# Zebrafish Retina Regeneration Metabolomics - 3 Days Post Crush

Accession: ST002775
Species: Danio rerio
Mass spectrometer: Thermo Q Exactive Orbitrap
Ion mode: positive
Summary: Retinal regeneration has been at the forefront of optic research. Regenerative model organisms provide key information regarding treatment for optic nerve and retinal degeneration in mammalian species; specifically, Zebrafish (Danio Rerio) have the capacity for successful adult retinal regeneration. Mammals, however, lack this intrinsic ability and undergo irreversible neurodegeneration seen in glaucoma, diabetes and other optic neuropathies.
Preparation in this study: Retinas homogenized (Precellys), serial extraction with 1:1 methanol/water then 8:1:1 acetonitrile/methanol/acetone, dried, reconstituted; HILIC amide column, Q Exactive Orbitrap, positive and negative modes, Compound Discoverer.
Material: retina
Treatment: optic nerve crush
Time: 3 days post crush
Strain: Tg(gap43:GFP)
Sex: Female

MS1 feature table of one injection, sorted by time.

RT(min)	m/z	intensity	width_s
6.89	606.187	6.1e5	6
6.89	584.205	4.1e5	7
6.89	376.142	2.3e5	10
6.89	185.160	2.1e5	7
6.89	250.085	2.0e5	7
6.89	224.113	1.8e5	7
6.89	142.098	1.7e5	9
6.89	563.125	1.4e5	4
6.90	200.049	2.1e6	22
6.90	260.197	1.5e6	5
6.90	306.167	9.3e5	21
6.90	203.061	9.1e5	7
6.90	199.091	5.5e5	10
6.90	127.032	5.4e5	16
6.90	323.181	2.6e5	4
6.90	251.139	2.6e5	5
6.90	402.246	2.5e5	5
6.90	141.048	1.7e5	12
6.92	156.077	1.5e6	8
6.92	229.129	1.5e6	6
6.92	269.161	7.5e5	6
6.92	244.129	7.5e5	5
6.92	392.034	6.4e5	7
6.92	128.040	4.1e5	12
6.92	329.205	3.0e5	5
6.92	367.056	2.6e5	4
6.92	156.059	2.3e5	16
6.92	185.038	2.2e5	7
6.92	224.046	2.0e5	7
6.92	369.188	1.9e5	5
6.92	539.087	1.8e5	4
6.92	186.074	1.4e5	8
6.94	370.052	3.1e6	8
6.94	219.097	2.4e6	5
6.94	288.203	1.7e6	5
6.94	201.087	1.0e6	6
6.94	136.062	8.1e5	12
6.94	241.079	6.8e5	4
6.94	717.115	6.4e5	6
6.94	144.066	6.2e5	18
6.94	695.133	4.8e5	7
6.94	220.071	3.5e5	5
6.94	739.097	2.6e5	5
6.94	97.029	2.0e5	4
6.95	204.098	6.3e5	7
6.95	349.067	4.3e5	14
6.95	294.181	2.8e5	4
6.95	139.015	1.7e5	5
6.95	220.081	1.7e5	6
6.97	261.144	6.2e5	4
6.97	216.985	5.0e5	5
6.97	542.066	4.8e5	5
6.97	564.048	2.8e5	4
6.97	361.171	1.8e5	10
6.99	173.021	3.1e6	13
6.99	195.003	1.5e6	14
6.99	388.193	5.8e5	5
6.99	236.149	3.7e5	6
6.99	347.025	3.6e5	13
6.99	227.102	2.4e5	22
6.99	372.190	2.4e5	8
6.99	172.144	2.0e5	9
6.99	300.155	2.0e5	8
6.99	388.998	1.7e5	6
6.99	407.229	1.6e5	8
6.99	301.114	1.5e5	5
6.99	808.405	1.4e5	4
7.01	98.985	9.7e5	15
7.01	349.171	9.2e5	5
7.01	325.043	8.9e5	12
7.01	186.087	5.6e5	5
7.01	446.224	2.8e5	5
7.01	404.706	1.9e5	5
7.01	266.160	1.7e5	6
7.01	333.176	1.7e5	5
7.01	293.170	1.7e5	4
7.02	179.048	1.9e6	8
7.02	233.059	4.8e5	8
7.02	76.022	3.5e5	7
7.02	677.136	2.4e5	6
7.02	366.136	2.1e5	6
7.02	615.174	1.9e5	4
7.02	699.117	1.9e5	6
7.02	215.103	1.5e5	6
7.04	249.108	1.2e6	5
7.04	312.116	9.2e5	6
7.04	251.069	7.7e5	7
7.04	346.047	6.2e5	6
7.04	309.088	4.8e5	7
7.04	352.055	4.5e5	8
7.04	524.068	2.9e5	7
7.04	162.022	2.0e5	7
7.04	659.138	1.8e5	5
7.04	223.108	1.7e5	5
7.04	637.156	1.6e5	5
7.04	77.022	1.5e5	8
7.04	255.145	1.5e5	12
7.06	248.124	2.1e6	5
7.06	172.072	1.2e6	10
7.06	230.113	4.9e5	5
